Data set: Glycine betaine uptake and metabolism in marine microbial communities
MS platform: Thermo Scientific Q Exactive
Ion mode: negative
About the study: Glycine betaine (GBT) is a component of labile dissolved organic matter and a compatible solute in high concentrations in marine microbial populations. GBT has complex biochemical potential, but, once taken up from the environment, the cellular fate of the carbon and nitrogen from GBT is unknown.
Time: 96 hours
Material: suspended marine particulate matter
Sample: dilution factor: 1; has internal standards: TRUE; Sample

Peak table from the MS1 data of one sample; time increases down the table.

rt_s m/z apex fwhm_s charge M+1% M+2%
593 122.0349 1.6e5 13 - - -
593 65.9973 1.5e5 6 - - -
593 110.0348 1.4e5 14 - - -
593 93.0082 1.2e5 10 - - -
593 90.0086 1.1e5 10 - - -
593 146.0714 8.8e4 18 - - -
593 200.0930 7.8e4 10 - - -
593 202.0730 7.3e4 8 - - -
593 184.0622 7.0e4 6 - - -
593 164.0458 6.3e4 5 - - -
593 84.0192 6.2e4 8 - - -
593 111.0189 6.2e4 20 - - -
593 225.0894 5.6e4 7 - - -
593 123.0189 5.3e4 5 - - -
593 136.8799 4.6e4 10 - - -
593 104.0243 4.4e4 5 - - -
594 145.0510 5.4e5 7 - - -
594 148.8629 3.0e5 7 - - -
594 88.0028 1.4e5 26 - - -
594 95.0239 1.4e5 16 - - -
594 107.0240 1.3e5 13 - - -
594 177.0774 1.2e5 19 - - -
594 108.9363 1.2e5 13 - - -
594 173.0461 1.0e5 8 - - -
594 172.0276 9.0e4 7 - - -
594 125.0346 8.7e4 6 - - -
595 216.0987 4.2e5 8 - - -
595 289.0698 3.6e5 8 - - -
595 112.9220 3.6e5 6 - - -
595 92.9588 2.1e5 13 - - -
595 175.0618 1.2e5 13 - - -
595 210.9415 1.0e5 4 - - -
595 204.8250 9.2e4 7 - - -
595 152.8828 8.7e4 6 - - -
596 110.9249 5.2e5 68 - - -
596 224.9716 2.2e5 7 - - -
596 249.9377 2.0e5 4 - - -
596 262.9333 1.9e5 4 - - -
596 211.9638 1.8e5 6 - - -
596 260.9362 1.7e5 5 - - -
596 224.9591 1.7e5 6 - - -
596 291.0669 1.6e5 7 - - -
597 152.9950 6.2e5 9 - - -
597 136.8621 6.0e5 8 - - -
597 180.8589 2.4e5 7 - - -
597 96.9209 2.2e5 29 - - -
597 174.8604 1.9e5 3 - - -
597 66.0085 1.8e5 9 - - -
597 93.0334 1.8e5 11 - - -
597 247.9407 1.7e5 5 - - -
597 180.0660 1.0e5 13 - - -
597 179.8596 8.6e4 7 - - -
598 157.9074 6.7e5 7 1 11 26
598 162.8417 2.9e5 5 - - -
598 257.9392 2.2e5 12 - - -
598 211.9763 1.9e5 7 - - -
598 189.0774 1.4e5 14 - - -
598 162.0665 1.3e5 14 - - -
599 169.8332 6.3e5 6 - - -
599 167.8360 5.8e5 5 - - -
599 136.8907 4.7e5 9 - - -
599 170.8325 3.1e5 5 - - -
599 171.8307 2.7e5 6 - - -
599 172.8297 1.7e5 8 - - -
599 168.8355 1.7e5 9 - - -
599 99.0188 9.8e4 9 - - -
599 94.9559 7.9e4 10 - - -
599 141.0005 7.1e4 6 - - -
600 111.0553 1.1e5 8 - - -
600 128.0343 1.1e5 6 - - -
601 65.0133 2.6e5 10 - - -
601 86.0236 2.4e5 7 - - -
601 82.0399 2.3e5 11 - - -
601 253.0932 1.5e5 8 - - -
601 256.2363 1.3e5 22 - - -
601 124.0506 1.3e5 16 - - -
601 114.0186 1.2e5 19 - - -
601 129.0911 1.2e5 21 - - -
601 146.0239 1.1e5 6 - - -
601 138.0663 1.1e5 11 - - -
601 214.0794 1.0e5 8 - - -
602 60.8697 6.7e5 9 - - -
602 61.0268 2.5e5 10 - - -
604 255.2331 6.1e5 148 - - -
604 169.0083 2.7e5 25 - - -
604 246.9857 1.2e5 16 - - -
605 60.9786 2.0e5 14 - - -
605 346.8721 1.9e5 41 - - -
606 166.0536 4.1e5 68 - - -
606 60.9564 2.7e5 14 - - -
606 348.8699 1.6e5 28 - - -
606 214.0792 1.3e5 5 - - -
606 61.0100 1.9e5 8 - - -
606 187.0609 1.6e5 17 - - -
606 133.9841 9.3e4 9 - - -
607 123.9010 4.1e5 71 - - -
607 116.9333 1.4e5 19 - - -
608 136.0507 2.7e5 17 - - -
608 186.0779 2.2e5 34 - - -
608 80.0105 1.3e5 8 - - -
608 165.0399 1.1e5 11 - - -
609 206.9929 1.8e5 19 - - -
609 92.0494 1.6e5 39 - - -
610 120.0557 3.4e5 35 - - -
610 157.0511 2.2e5 22 - - -
610 173.0823 9.6e4 8 - - -
611 71.0126 5.0e5 18 - - -
611 188.9946 2.6e5 16 - - -
611 157.0114 1.2e5 14 - - -
611 171.1383 1.2e5 7 - - -
612 74.0235 1.3e5 21 - - -
612 102.0549 1.2e5 14 - - -
612 99.0189 9.8e4 11 - - -
613 131.0353 3.0e5 19 - - -
613 60.9793 2.8e5 29 - - -
613 122.0349 1.8e5 28 - - -
613 60.9740 1.4e5 13 - - -
613 222.9147 1.4e5 8 - - -
614 85.0283 1.7e5 37 - - -
615 129.0183 3.8e5 14 - - -
615 191.0560 1.2e5 13 - - -
615 129.0546 1.1e5 14 - - -
616 121.0509 3.1e5 21 - - -
616 82.0286 3.0e5 9 - - -
616 150.0664 2.6e5 10 - - -
616 105.0447 2.5e5 16 - - -
616 107.0240 1.5e5 12 - - -
616 199.1697 1.2e5 8 - - -
616 188.9538 8.6e4 6 - - -
616 280.9060 7.7e4 5 - - -
617 61.0034 3.4e5 25 - - -
617 171.0668 3.2e5 27 - - -
617 118.0400 3.0e5 12 - - -
617 148.0507 2.8e5 18 - - -
617 133.0510 2.2e5 38 - - -
617 159.0666 2.1e5 22 - - -
617 162.0665 1.4e5 18 - - -
617 134.9809 9.8e4 17 - - -
619 61.0271 3.1e5 16 - - -
619 92.0242 3.0e5 17 - - -
619 125.8990 1.8e5 46 - - -
619 110.0348 1.3e5 19 - - -
619 129.0034 1.2e5 15 - - -
619 234.9686 8.3e4 7 - - -
620 86.0236 2.5e5 17 - - -
620 203.0923 1.3e5 11 - - -
620 116.9334 1.0e5 9 - - -
621 60.8697 6.4e5 5 - - -
622 162.9593 1.2e5 25 - - -
623 61.0046 3.8e5 8 - - -
623 214.0803 2.4e5 19 - - -
623 141.0005 1.2e5 21 - - -
624 78.9176 1.4e5 20 - - -
625 145.0511 6.2e5 6 - - -
625 189.0774 1.5e5 8 - - -
625 198.0780 1.2e5 37 - - -
626 149.0447 5.6e5 11 - - -
626 60.9567 2.9e5 31 - - -
626 163.0617 2.3e5 19 - - -
626 111.0552 1.5e5 19 - - -
626 88.0028 1.4e5 36 - - -
627 227.9943 2.2e5 47 - - -
627 101.0596 2.0e5 60 - - -
627 171.1383 1.3e5 31 - - -
627 80.0105 1.2e5 15 - - -
628 138.0663 1.7e5 5 - - -
628 96.0080 1.1e5 14 - - -
628 74.0235 1.1e5 11 - - -
629 249.9703 1.7e5 53 - - -
629 177.0776 9.3e4 21 - - -
629 190.0730 8.3e4 6 - - -
630 60.8696 6.2e5 9 - - -
630 217.0481 2.7e5 13 - - -
630 61.0081 2.2e5 29 - - -
630 260.0777 1.3e5 7 - - -
631 267.0253 2.2e5 7 - - -
633 283.2645 3.9e5 163 1 25 -
633 61.0062 2.1e5 36 - - -
633 275.0753 1.7e5 14 - - -
633 288.9948 1.2e5 10 - - -
633 129.0547 1.2e5 18 - - -
633 132.8668 1.2e5 21 - - -
633 291.0670 1.1e5 12 - - -
634 173.0813 3.6e5 10 - - -
634 65.0134 2.8e5 6 - - -
634 275.0625 1.5e5 9 - - -
634 110.0348 1.3e5 5 - - -
634 267.0129 1.2e5 13 - - -
634 293.1761 9.4e4 9 - - -
634 214.9335 8.3e4 9 - - -
635 91.0290 5.0e5 6 - - -
635 145.0510 3.9e5 7 - - -
635 114.0185 2.1e5 28 - - -
635 186.0780 1.7e5 7 - - -
635 147.0667 1.5e5 11 - - -
636 61.0270 3.1e5 37 - - -
636 289.0698 3.0e5 10 - - -
637 60.8696 5.9e5 5 - - -
637 117.0182 1.5e5 58 - - -
639 129.0911 1.1e5 20 - - -
639 198.9556 1.1e5 12 - - -
640 87.0076 1.7e5 109 - - -
640 161.0452 7.3e4 7 - - -
640 146.0238 1.1e5 41 - - -
640 206.9521 1.0e5 8 - - -
641 141.0005 1.1e5 9 - - -
642 172.9762 2.1e5 35 - - -
642 63.9995 1.6e5 21 - - -
642 162.9592 1.6e5 7 - - -
643 199.1698 1.2e5 8 - - -
644 175.0607 2.5e5 15 - - -
644 234.1346 1.3e5 8 - - -
644 116.9333 1.1e5 22 - - -
645 180.9574 3.6e5 50 - - -
645 114.9351 2.2e5 38 - - -
645 154.9466 2.1e5 13 - - -
645 246.1096 1.6e5 14 - - -
645 197.0427 8.3e4 8 - - -
646 172.9573 5.0e5 16 - - -
646 140.9646 3.0e5 49 - - -
646 246.9299 1.6e5 30 - - -
646 238.9486 1.6e5 50 - - -
646 208.9342 1.1e5 9 - - -
646 138.0187 1.1e5 4 - - -
646 132.8668 6.9e4 4 - - -
647 76.9688 5.9e5 22 - - -
647 195.0507 1.4e5 16 - - -
647 102.0549 1.3e5 21 - - -
647 327.1197 9.3e4 6 - - -
647 85.0284 8.6e4 9 - - -
648 95.9790 3.1e5 21 - - -
648 114.0185 1.4e5 15 - - -
648 188.9538 1.2e5 14 - - -
648 201.0766 9.8e4 7 - - -
648 222.9147 1.6e5 16 - - -
648 214.9336 1.1e5 7 - - -
649 110.0348 1.6e5 7 - - -
649 203.0927 8.4e4 8 - - -
650 60.9566 3.9e5 33 - - -
651 215.0325 1.7e5 27 - - -
651 96.9763 1.7e5 21 - - -
652 65.0133 6.0e5 4 - - -
652 91.0290 5.4e5 4 - - -
652 92.0242 4.4e5 4 - - -
652 122.0349 4.0e5 4 - - -
652 131.0353 3.8e5 11 - - -
652 68.0130 3.8e5 11 - - -
652 148.0507 3.7e5 4 - - -
652 163.0617 3.6e5 4 - - -
652 136.0507 3.4e5 4 - - -
652 150.0664 3.3e5 4 - - -
652 171.0669 3.3e5 5 - - -
652 81.0446 3.2e5 4 - - -
652 120.0557 3.0e5 4 - - -
652 157.0511 2.9e5 6 - - -
652 159.0669 2.9e5 7 - - -
652 123.0554 2.6e5 11 - - -
652 121.0509 2.5e5 5 - - -
652 177.0776 2.5e5 7 - - -
652 162.0666 2.4e5 3 - - -
652 124.0507 2.3e5 5 - - -
652 138.0664 2.3e5 6 - - -
652 133.0510 2.1e5 4 - - -
652 198.0781 2.1e5 3 - - -
652 227.9898 2.1e5 35 - - -
652 111.0553 1.9e5 3 - - -
652 117.9277 1.2e5 10 - - -
653 105.0447 3.5e5 4 - - -
653 82.0286 3.4e5 6 - - -
653 130.0400 3.2e5 4 - - -
653 107.0240 2.0e5 8 - - -
653 194.9054 1.9e5 32 - - -
653 257.9391 1.3e5 13 - - -
653 293.1762 1.2e5 12 - - -
653 96.0080 1.1e5 6 - - -
654 126.0107 1.1e5 15 - - -
655 116.9275 5.2e5 71 - - -
655 163.9992 1.8e5 14 - - -
655 174.0768 1.6e5 6 - - -
655 328.9948 1.2e5 8 - - -
655 125.0049 9.7e4 12 - - -
656 79.9561 5.0e5 12 - - -
656 287.9626 1.5e5 10 - - -
657 304.0711 1.6e5 7 - - -
657 249.0222 1.3e5 8 - - -
657 161.0449 1.1e5 5 - - -
657 137.9396 9.4e4 8 - - -
658 297.9724 1.3e5 5 - - -
659 61.0169 2.5e5 16 - - -
659 61.9983 2.4e5 5 - - -
659 163.9866 2.2e5 14 - - -
659 118.0499 1.5e5 9 - - -
659 256.2363 1.3e5 22 - - -
660 145.0509 5.2e5 5 - - -
660 60.9667 2.5e5 8 - - -
660 273.1209 1.1e5 8 - - -
662 89.0232 1.2e5 24 - - -
663 115.0754 2.7e5 31 - - -
663 165.0398 1.3e5 12 - - -
664 301.1410 2.0e5 9 - - -
664 112.9845 1.9e5 23 - - -
664 80.0105 1.5e5 58 - - -
666 148.0508 6.1e5 6 - - -
666 136.0506 5.8e5 6 - - -
666 118.0400 4.9e5 8 - - -
666 105.0447 4.7e5 8 - - -
666 120.0557 4.7e5 8 - - -
666 159.0668 4.4e5 9 - - -
666 122.0349 4.2e5 8 - - -
666 95.0239 3.2e5 6 - - -
666 114.9351 2.6e5 16 - - -
666 189.0772 2.5e5 8 - - -
666 162.0665 2.3e5 12 - - -
666 187.0616 2.0e5 20 - - -
666 74.0235 1.7e5 14 - - -
666 116.9333 1.2e5 30 - - -
666 346.1339 1.2e5 8 - - -
666 146.0350 1.2e5 8 - - -
666 128.0340 1.2e5 13 - - -
667 134.0350 3.9e5 9 - - -
667 61.0272 3.1e5 20 - - -
668 345.1306 5.9e5 12 - - -
668 99.0188 1.8e5 6 - - -
668 144.0558 1.7e5 24 - - -
669 404.5590 1.7e5 17 - - -
669 137.0347 8.1e4 6 - - -
670 114.0185 1.8e5 6 - - -
670 206.9520 1.3e5 7 - - -
670 171.1383 9.2e4 5 - - -
670 173.0460 9.0e4 6 - - -
671 198.9557 1.2e5 9 - - -
672 256.2364 8.8e4 7 - - -
673 61.0060 1.9e5 13 - - -
673 60.9778 1.8e5 9 - - -
674 140.9646 3.9e5 39 - - -
674 214.9334 1.5e5 21 - - -
674 272.9245 9.8e4 6 - - -
675 133.9840 1.7e5 6 - - -
675 199.1697 9.1e4 8 - - -
675 141.0004 6.9e4 6 - - -
677 82.0286 5.2e5 5 - - -
677 92.0242 4.8e5 4 - - -
677 171.0668 4.4e5 5 - - -
677 81.0445 3.7e5 4 - - -
677 124.0506 3.0e5 5 - - -
677 111.0553 2.7e5 10 - - -
677 114.0185 2.2e5 3 - - -
677 149.0460 2.1e5 6 - - -
677 63.9995 2.0e5 34 - - -
677 117.0182 1.4e5 24 - - -
677 160.0508 1.2e5 9 - - -
677 96.0080 1.0e5 9 - - -
678 91.0581 4.9e5 12 - - -
678 88.0392 4.3e5 15 - - -
678 61.0270 2.6e5 16 - - -
678 143.1068 2.3e5 85 - - -
678 122.9665 1.5e5 27 - - -
678 237.1244 1.4e5 15 - - -
679 121.0396 1.2e5 7 - - -
679 346.8722 1.0e5 18 - - -
680 180.9574 4.1e5 60 - - -
680 157.1226 4.0e5 76 - - -
680 105.9348 8.3e4 6 - - -
681 61.0036 2.2e5 23 - - -
681 114.9352 2.2e5 68 - - -
681 191.0557 1.8e5 13 - - -
681 190.9744 1.5e5 28 - - -
681 162.0666 1.5e5 10 - - -
682 312.1304 3.1e5 11 - - -
682 156.9423 2.6e5 56 - - -
684 155.0584 6.4e5 15 - - -
684 132.9834 3.9e5 60 - - -
684 148.9610 3.0e5 51 - - -
684 92.0494 1.4e5 6 - - -
685 115.0390 2.2e5 11 - - -
685 162.9593 1.4e5 37 - - -
685 129.0911 1.1e5 9 - - -
686 243.0987 3.4e5 14 - - -
686 141.0004 1.1e5 12 - - -
689 134.9809 1.3e5 44 - - -
689 117.9276 7.8e4 9 - - -
690 125.0346 2.1e5 9 - - -
690 101.0233 1.8e5 109 - - -
690 222.9147 1.8e5 34 - - -
690 61.0048 1.6e5 7 - - -
690 123.0553 3.4e5 8 - - -
690 86.0236 3.0e5 26 - - -
690 61.0098 1.4e5 14 - - -
690 198.9556 1.2e5 21 - - -
690 348.8701 8.4e4 9 - - -
691 61.0271 3.0e5 22 - - -
692 148.0507 6.7e5 10 - - -
692 65.0133 6.6e5 11 - - -
692 136.0506 6.2e5 8 - - -
692 60.8696 6.0e5 8 - - -
692 163.0617 5.8e5 9 - - -
692 68.0130 5.4e5 12 - - -
692 66.0085 4.9e5 6 - - -
692 107.0240 4.9e5 5 - - -
692 171.0668 4.8e5 14 - - -
